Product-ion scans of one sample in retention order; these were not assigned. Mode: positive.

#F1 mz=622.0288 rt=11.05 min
strong (>30%): 622.024
medium (5-30%): 620.367 619.362 455.990 331.952 245.939 243.946 175.134 160.936
weak (<5%): 476.000

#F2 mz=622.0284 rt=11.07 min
strong (>30%): 622.029
medium (5-30%): 619.362 540.008 477.996 415.973 267.942
weak (<5%): 620.360 558.025 475.995 247.927

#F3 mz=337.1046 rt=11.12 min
strong (>30%): 337.105
medium (5-30%): 335.236 320.291 304.133 291.271 240.174 178.075 165.168 154.126 94.075

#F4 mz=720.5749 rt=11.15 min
strong (>30%): 184.074
medium (5-30%): 720.570 718.577 577.516 185.078
weak (<5%): 125.003

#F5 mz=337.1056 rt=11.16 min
strong (>30%): 337.107
medium (5-30%): 325.839 298.304 277.252 277.173 266.186 218.123 210.147 205.034 195.009

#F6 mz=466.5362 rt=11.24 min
strong (>30%): 466.534
weak (<5%): 464.909 464.251 462.731 432.271 427.330 294.173 285.948 242.281 98.986

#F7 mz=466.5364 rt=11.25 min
strong (>30%): 466.535
weak (<5%): 439.838 369.369 361.718 301.178 297.278 229.940 215.254 209.008 167.036

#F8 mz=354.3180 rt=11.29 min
strong (>30%): 354.316 331.305
medium (5-30%): 313.295 293.021 213.098 189.161 173.109 148.090 147.065 137.090

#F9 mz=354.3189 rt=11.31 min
strong (>30%): 354.323 349.322 331.302
medium (5-30%): 332.309 313.347 313.294 235.208 135.084 131.089 77.004

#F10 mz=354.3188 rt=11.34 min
strong (>30%): 354.318 331.303
medium (5-30%): 349.305 344.287 332.308 331.233 253.295 181.193 117.073 97.100

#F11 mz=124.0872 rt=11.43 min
strong (>30%): 124.087
medium (5-30%): 115.963

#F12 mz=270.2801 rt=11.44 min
strong (>30%): 270.282
weak (<5%): 220.904 195.068 178.080 173.086 161.968 98.098 96.088 84.080 83.019

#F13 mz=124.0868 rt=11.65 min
strong (>30%): 124.086
medium (5-30%): 107.059

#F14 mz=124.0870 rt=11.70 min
strong (>30%): 124.087
medium (5-30%): 83.058

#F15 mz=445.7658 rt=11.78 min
strong (>30%): 275.059 251.065 215.022 191.000 189.009 184.074 167.001 163.016 142.999 140.986

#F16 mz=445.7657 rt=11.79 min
strong (>30%): 184.073 163.017 125.004
medium (5-30%): 445.769 278.078 217.015 215.022 205.039 204.008 203.019

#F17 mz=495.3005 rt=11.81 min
strong (>30%): 495.300
weak (<5%): 493.549 493.381 493.227 492.562 307.138 242.283 184.075 177.087 137.133

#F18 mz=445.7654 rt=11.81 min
strong (>30%): 211.027 189.009 184.072 163.017 155.001 125.001 86.094
medium (5-30%): 445.764 382.173 277.075

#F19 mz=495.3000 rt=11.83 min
strong (>30%): 495.299
weak (<5%): 493.552 451.677 450.303 432.102 420.243 419.269 211.940 195.031 86.095

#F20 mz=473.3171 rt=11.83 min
strong (>30%): 473.320 417.252 361.193 305.133
medium (5-30%): 471.323 418.256 363.198 362.197 250.068 249.069

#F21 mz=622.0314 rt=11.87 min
strong (>30%): 622.028
medium (5-30%): 620.362 619.535 619.359 540.006 269.936 177.116 157.122 150.111 81.035

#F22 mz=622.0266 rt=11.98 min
strong (>30%): 622.029
medium (5-30%): 619.364 540.003 539.809 475.999 393.980 357.712 267.943 248.920
weak (<5%): 243.940

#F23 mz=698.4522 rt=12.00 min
strong (>30%): 698.451
medium (5-30%): 696.471 695.979 184.073 87.044
weak (<5%): 675.445 364.262 339.289 175.132 81.026

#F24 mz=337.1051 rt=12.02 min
strong (>30%): 337.104
medium (5-30%): 335.310 263.999 252.129 251.915 240.238 235.168 148.117 116.106 80.950

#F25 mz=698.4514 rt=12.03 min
strong (>30%): 698.453 184.074
medium (5-30%): 696.498 696.466 695.976 675.457 339.290 87.044
weak (<5%): 325.219 117.087

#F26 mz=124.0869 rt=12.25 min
strong (>30%): 124.087
medium (5-30%): 107.062

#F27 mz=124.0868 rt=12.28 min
strong (>30%): 124.088
weak (<5%): 116.971

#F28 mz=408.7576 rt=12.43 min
strong (>30%): 399.350 398.297 357.191 354.196 337.164 264.267 184.075 169.034 167.044 143.000

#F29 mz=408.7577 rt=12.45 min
strong (>30%): 339.184 264.267 189.010 184.081 181.020 164.019 163.014 147.113 143.004 86.095

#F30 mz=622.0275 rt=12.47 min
strong (>30%): 622.029
medium (5-30%): 620.360 619.613 619.366 540.013 394.250 288.070 264.272 190.907 101.096

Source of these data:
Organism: Mus musculus
Mass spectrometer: maXis
Treatment: poly I:C, Streptococcus
Material: fetal liver
Data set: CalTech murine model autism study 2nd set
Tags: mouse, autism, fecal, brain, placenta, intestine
